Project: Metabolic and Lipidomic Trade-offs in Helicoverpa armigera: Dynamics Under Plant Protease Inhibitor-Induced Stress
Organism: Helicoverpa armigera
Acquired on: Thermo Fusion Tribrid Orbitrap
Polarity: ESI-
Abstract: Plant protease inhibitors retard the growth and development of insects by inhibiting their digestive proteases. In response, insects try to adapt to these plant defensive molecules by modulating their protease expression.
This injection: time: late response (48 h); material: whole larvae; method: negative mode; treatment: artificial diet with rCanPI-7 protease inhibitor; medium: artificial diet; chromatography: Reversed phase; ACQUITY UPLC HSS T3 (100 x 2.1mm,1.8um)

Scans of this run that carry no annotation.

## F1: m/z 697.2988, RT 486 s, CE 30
493.3360 = 999 / 561.3232 = 70

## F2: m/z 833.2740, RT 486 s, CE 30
493.3360 = 999 / 561.3228 = 305

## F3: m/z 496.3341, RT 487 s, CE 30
84.0494 = 261 / 96.9598 = 567 / 98.9556 = 999 / 121.8468 = 274
149.8684 = 333 / 270.0428 = 334 / 294.1609 = 275 / 389.8015 = 308

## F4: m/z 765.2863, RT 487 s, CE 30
493.3358 = 999 / 561.3243 = 168

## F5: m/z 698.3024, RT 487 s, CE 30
409.2561 = 45 / 493.3365 = 127 / 494.3392 = 999 / 562.3251 = 76

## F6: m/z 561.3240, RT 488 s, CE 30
311.2956 = 51 / 493.3360 = 999

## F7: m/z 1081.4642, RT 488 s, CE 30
79.8761 = 146 / 95.9080 = 133 / 152.9957 = 443 / 179.8644 = 134
197.0352 = 127 / 261.9991 = 144 / 305.2119 = 156 / 425.7028 = 157
550.6011 = 171 / 591.2115 = 456 / 665.2462 = 188 / 945.4880 = 999

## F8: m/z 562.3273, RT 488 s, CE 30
312.2988 = 50 / 493.3351 = 48 / 494.3392 = 999

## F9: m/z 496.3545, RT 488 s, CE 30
96.8892 = 24 / 96.9599 = 35 / 98.9556 = 86 / 272.1718 = 21
382.2347 = 23 / 394.0323 = 20 / 405.8126 = 34 / 410.1848 = 22
496.3506 = 999

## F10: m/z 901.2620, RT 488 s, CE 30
244.2121 = 63 / 284.1362 = 63 / 288.1222 = 63 / 409.8840 = 78
493.3359 = 999 / 561.3237 = 515 / 654.8450 = 66 / 705.1020 = 74
719.9178 = 63

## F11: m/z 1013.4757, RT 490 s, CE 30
105.8635 = 124 / 152.9958 = 959 / 591.2097 = 740 / 601.0604 = 123
780.0292 = 120 / 945.4869 = 999 / 986.0535 = 145

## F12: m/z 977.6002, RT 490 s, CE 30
100.0288 = 56 / 116.9480 = 59 / 129.9004 = 65 / 160.0089 = 59
189.2212 = 54 / 250.0135 = 69 / 277.1811 = 260 / 313.1248 = 68
324.8358 = 67 / 347.2227 = 171 / 395.2442 = 68 / 402.1808 = 61
406.1580 = 84 / 437.2548 = 406 / 455.6702 = 59 / 486.1722 = 62
524.5768 = 57 / 655.4223 = 999 / 936.0121 = 67

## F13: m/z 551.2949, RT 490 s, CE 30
121.9391 = 40 / 155.2016 = 40 / 241.8801 = 42 / 300.0187 = 44
407.6703 = 44 / 493.3359 = 999 / 505.3464 = 78 / 551.2944 = 186

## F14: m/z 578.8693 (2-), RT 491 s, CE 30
102.9567 = 580 / 112.9857 = 307 / 134.1141 = 89 / 148.8103 = 126
148.8195 = 168 / 148.8273 = 315 / 148.8364 = 354 / 148.8449 = 249
148.8537 = 112 / 148.8776 = 92 / 170.9444 = 244 / 173.4886 = 292
180.9735 = 131 / 238.9317 = 999 / 248.9604 = 156 / 306.9197 = 245
459.0880 = 103 / 464.9359 = 85 / 493.3352 = 656 / 763.3029 = 91
880.0580 = 88 / 1084.0554 = 100

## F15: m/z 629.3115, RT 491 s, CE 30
493.3359 = 999 / 561.3234 = 49

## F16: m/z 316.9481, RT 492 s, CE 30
112.9855 = 999

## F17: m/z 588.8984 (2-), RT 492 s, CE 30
112.9855 = 737 / 173.4847 = 195 / 173.4939 = 52 / 180.9729 = 465
248.9606 = 999 / 316.9481 = 217

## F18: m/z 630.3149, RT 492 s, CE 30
493.3370 = 72 / 494.3392 = 999 / 562.3247 = 65

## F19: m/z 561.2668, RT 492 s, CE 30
96.9599 = 41 / 311.2957 = 219 / 481.3098 = 52 / 493.3359 = 999
561.2665 = 132

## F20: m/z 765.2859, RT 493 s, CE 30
493.3361 = 999 / 561.3234 = 206

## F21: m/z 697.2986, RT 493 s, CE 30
493.3361 = 999 / 561.3235 = 79

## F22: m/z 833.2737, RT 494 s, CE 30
112.9855 = 88 / 194.7702 = 46 / 493.3361 = 999 / 535.4822 = 45
561.3235 = 274 / 756.3430 = 50

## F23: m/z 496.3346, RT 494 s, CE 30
96.9601 = 999 / 98.9558 = 983 / 162.0084 = 373 / 276.2038 = 451
293.7983 = 459 / 356.9168 = 396 / 435.6862 = 451

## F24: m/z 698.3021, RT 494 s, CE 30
76.0374 = 50 / 101.9073 = 56 / 111.0350 = 55 / 135.8963 = 52
176.0611 = 53 / 230.9243 = 51 / 354.3032 = 60 / 493.3367 = 107
494.3394 = 999

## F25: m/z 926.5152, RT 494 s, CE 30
119.0337 = 97 / 132.0509 = 119 / 148.8115 = 198 / 148.8191 = 240
148.8277 = 409 / 148.8367 = 456 / 148.8445 = 269 / 148.8530 = 239
148.8611 = 144 / 148.8843 = 101 / 148.9459 = 105 / 152.9958 = 999
153.9993 = 128 / 155.0001 = 231 / 161.0466 = 120 / 174.0849 = 107
280.2368 = 133 / 341.9302 = 127 / 469.9396 = 125 / 473.2799 = 108
482.9772 = 124

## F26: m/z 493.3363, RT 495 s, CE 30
96.9600 = 115 / 493.3360 = 999

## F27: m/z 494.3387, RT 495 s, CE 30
96.9600 = 117 / 173.4882 = 12 / 494.3392 = 999

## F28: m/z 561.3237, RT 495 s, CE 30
311.2958 = 195 / 481.3104 = 44 / 493.3361 = 999

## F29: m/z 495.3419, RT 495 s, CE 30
76.9535 = 8 / 79.9220 = 7 / 96.9601 = 70 / 98.9558 = 59
138.0388 = 7 / 201.8612 = 8 / 291.1233 = 8 / 396.1497 = 8
406.6975 = 8 / 465.4430 = 8 / 495.3458 = 999

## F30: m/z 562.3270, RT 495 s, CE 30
96.9596 = 41 / 311.2952 = 56 / 312.2987 = 117 / 482.3127 = 60
494.3391 = 999

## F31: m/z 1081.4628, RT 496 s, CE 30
81.9706 = 152 / 92.0634 = 166 / 103.0520 = 146 / 152.9956 = 569
170.2153 = 160 / 202.0769 = 169 / 280.2759 = 163 / 569.6590 = 178
581.8225 = 177 / 591.2122 = 474 / 656.1233 = 168 / 665.2499 = 297
725.6834 = 180 / 945.4853 = 999

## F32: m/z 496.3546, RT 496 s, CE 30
98.9559 = 70 / 148.8143 = 57 / 148.8318 = 173 / 148.8440 = 71
148.8557 = 51 / 170.8175 = 30 / 220.2337 = 31 / 314.1230 = 30
377.9301 = 31 / 496.3515 = 999

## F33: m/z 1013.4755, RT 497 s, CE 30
123.9314 = 126 / 152.9958 = 729 / 173.9335 = 113 / 237.9875 = 138
279.2333 = 294 / 317.8318 = 103 / 406.9298 = 138 / 591.2119 = 958
657.0179 = 131 / 661.2326 = 122 / 945.4886 = 999

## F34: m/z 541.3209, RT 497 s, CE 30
79.9570 = 20 / 325.3113 = 385 / 541.3208 = 999

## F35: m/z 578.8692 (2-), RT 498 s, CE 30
77.1655 = 84 / 93.8249 = 68 / 96.9602 = 77 / 102.9568 = 778
104.1249 = 66 / 112.9857 = 162 / 126.3503 = 78 / 128.0824 = 72
152.8938 = 94 / 170.9443 = 383 / 173.4842 = 180 / 180.9731 = 163
222.6775 = 78 / 238.9316 = 999 / 243.6273 = 74 / 248.9605 = 95
277.8419 = 73 / 306.9193 = 374 / 493.3354 = 434 / 594.1779 = 96
1060.2471 = 84

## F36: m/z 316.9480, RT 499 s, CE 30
112.9855 = 999

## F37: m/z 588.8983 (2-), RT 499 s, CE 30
112.9855 = 719 / 173.4823 = 83 / 173.4919 = 150 / 180.9730 = 437
248.9606 = 999 / 316.9477 = 205

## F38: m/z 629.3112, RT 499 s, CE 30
493.3360 = 999

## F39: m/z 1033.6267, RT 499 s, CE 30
84.0650 = 308 / 121.0829 = 288 / 157.0573 = 281 / 189.1853 = 278
205.1595 = 500 / 237.0620 = 286 / 351.9706 = 280 / 405.8964 = 375
405.9653 = 395 / 516.4292 = 419 / 521.2751 = 352 / 533.2749 = 819
706.8663 = 311 / 751.4448 = 980 / 969.6111 = 999

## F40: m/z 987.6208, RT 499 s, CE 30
79.0797 = 280 / 92.9535 = 236 / 157.9020 = 230 / 205.1595 = 430
360.3264 = 242 / 379.3798 = 340 / 394.1198 = 274 / 415.0766 = 224
468.3462 = 325 / 493.3354 = 398 / 533.2760 = 999 / 595.7934 = 257
727.4705 = 279 / 751.4435 = 901 / 969.6094 = 364

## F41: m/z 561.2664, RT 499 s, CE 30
311.2957 = 260 / 481.3094 = 53 / 493.3362 = 999 / 561.2659 = 133

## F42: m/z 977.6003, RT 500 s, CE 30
105.9452 = 117 / 106.0541 = 133 / 121.0707 = 123 / 172.0986 = 103
176.0006 = 100 / 255.1992 = 120 / 277.1812 = 149 / 287.8516 = 124
323.3715 = 127 / 347.2233 = 113 / 403.3260 = 115 / 437.2552 = 279
454.2368 = 130 / 462.4382 = 125 / 494.2105 = 141 / 655.4217 = 999
705.5432 = 237

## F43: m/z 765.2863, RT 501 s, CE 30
110.9855 = 51 / 112.9857 = 53 / 182.2256 = 47 / 379.8133 = 47
433.7841 = 47 / 493.3362 = 999 / 561.3262 = 236 / 619.7536 = 51
655.7350 = 50 / 732.5619 = 52

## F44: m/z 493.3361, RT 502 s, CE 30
96.9600 = 109 / 493.3360 = 999

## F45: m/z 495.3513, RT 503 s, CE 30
75.1068 = 11 / 96.9601 = 50 / 98.9559 = 57 / 98.9645 = 13
117.8346 = 9 / 173.1128 = 10 / 185.0831 = 11 / 198.8017 = 9
223.7558 = 12 / 405.2235 = 13 / 438.0601 = 11 / 495.3488 = 999

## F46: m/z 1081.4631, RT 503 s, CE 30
80.9110 = 147 / 87.0770 = 139 / 147.1468 = 186 / 152.9957 = 358
215.9448 = 155 / 281.2838 = 151 / 325.0088 = 171 / 363.1218 = 165
407.3058 = 183 / 567.8113 = 148 / 591.2115 = 572 / 945.4874 = 999

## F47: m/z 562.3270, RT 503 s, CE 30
311.2965 = 49 / 312.2992 = 132 / 482.3133 = 47 / 494.3391 = 999

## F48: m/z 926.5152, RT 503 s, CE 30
75.0318 = 55 / 111.0230 = 61 / 128.1353 = 66 / 129.0686 = 57
152.9958 = 999 / 153.9988 = 145 / 155.0000 = 132 / 168.0533 = 54
242.8491 = 72 / 409.9246 = 90 / 434.2399 = 126 / 470.4438 = 66
507.5649 = 68 / 658.0239 = 65

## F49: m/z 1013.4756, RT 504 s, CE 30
84.1184 = 73 / 104.9528 = 74 / 152.9959 = 868 / 279.2328 = 187
288.9894 = 88 / 290.7959 = 95 / 295.0537 = 85 / 361.7241 = 100
383.3341 = 90 / 519.4030 = 95 / 568.0707 = 94 / 591.2117 = 735
596.0891 = 107 / 643.2637 = 90 / 650.3195 = 92 / 840.9053 = 110
945.4855 = 999

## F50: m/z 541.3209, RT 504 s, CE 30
102.1404 = 25 / 325.3114 = 471 / 359.2346 = 26 / 396.7586 = 32
403.4645 = 33 / 405.6859 = 26 / 453.4138 = 24 / 507.6982 = 25
538.4985 = 30 / 541.3210 = 999

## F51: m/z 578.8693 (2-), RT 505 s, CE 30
78.5054 = 57 / 102.9567 = 530 / 105.0621 = 59 / 112.9853 = 212
130.0852 = 60 / 152.5332 = 63 / 170.9442 = 303 / 173.4838 = 166
173.4924 = 99 / 180.9726 = 158 / 238.9319 = 999 / 248.9609 = 176
257.7538 = 66 / 306.9194 = 223 / 316.0858 = 70 / 342.2853 = 57
356.0432 = 63 / 387.6574 = 72 / 408.7859 = 59 / 493.3363 = 164
611.1689 = 67 / 990.1664 = 72

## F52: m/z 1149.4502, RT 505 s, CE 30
110.9250 = 149 / 110.9596 = 147 / 148.8120 = 277 / 148.8199 = 492
148.8281 = 666 / 148.8373 = 574 / 148.8451 = 376 / 148.8537 = 220
148.8617 = 230 / 250.1320 = 162 / 549.7421 = 162 / 591.2111 = 370
945.4894 = 999

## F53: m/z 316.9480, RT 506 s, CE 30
112.9855 = 999

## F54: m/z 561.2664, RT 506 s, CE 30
96.9597 = 45 / 311.2957 = 148 / 481.3085 = 49 / 493.3363 = 999
561.2670 = 103

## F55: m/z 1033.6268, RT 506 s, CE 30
108.9073 = 525 / 256.9552 = 553 / 285.8306 = 606 / 293.0510 = 588
331.3906 = 518 / 351.9597 = 538 / 407.0697 = 595 / 408.6759 = 581
484.2723 = 582 / 533.2737 = 999 / 684.9218 = 686 / 696.8848 = 559
720.2258 = 650 / 751.4446 = 671 / 849.0342 = 727

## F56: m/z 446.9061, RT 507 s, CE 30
146.9608 = 78 / 174.9561 = 999 / 242.9445 = 57

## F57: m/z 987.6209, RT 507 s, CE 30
148.8223 = 380 / 148.8348 = 999 / 186.0923 = 200 / 404.4439 = 217
408.8966 = 233 / 525.2472 = 195 / 751.4461 = 446 / 919.2549 = 217

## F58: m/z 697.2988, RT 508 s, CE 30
409.1825 = 45 / 493.3360 = 999 / 561.3231 = 66

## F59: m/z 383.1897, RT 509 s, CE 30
84.9386 = 214 / 99.9257 = 91 / 100.9335 = 289 / 116.9284 = 999
148.8311 = 74 / 148.8401 = 44 / 321.1893 = 120 / 339.1996 = 268
365.1795 = 43 / 383.1897 = 923

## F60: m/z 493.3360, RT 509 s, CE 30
96.9600 = 119 / 493.3360 = 999

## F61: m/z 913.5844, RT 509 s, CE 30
231.1752 = 10 / 257.1548 = 142 / 275.1640 = 7 / 277.1802 = 24
347.2223 = 6 / 407.2582 = 6 / 437.2542 = 11 / 605.3854 = 113
635.3948 = 14 / 655.4244 = 8 / 695.4180 = 18 / 857.5212 = 10
867.4741 = 6 / 913.5839 = 999

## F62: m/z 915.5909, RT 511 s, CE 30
77.9042 = 23 / 160.1505 = 24 / 202.0989 = 28 / 257.1552 = 61
258.1582 = 56 / 277.1805 = 39 / 290.3288 = 23 / 437.8273 = 26
465.3363 = 26 / 551.0596 = 27 / 606.3885 = 42 / 607.3937 = 87
660.6678 = 28 / 746.5579 = 27 / 915.5904 = 999

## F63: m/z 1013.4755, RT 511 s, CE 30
90.8668 = 101 / 96.9562 = 93 / 111.1193 = 101 / 130.0186 = 109
152.9956 = 863 / 172.1073 = 98 / 205.0118 = 95 / 279.2331 = 219
380.0984 = 123 / 546.2244 = 106 / 577.4826 = 104 / 591.2107 = 897
945.4896 = 999 / 959.6989 = 124
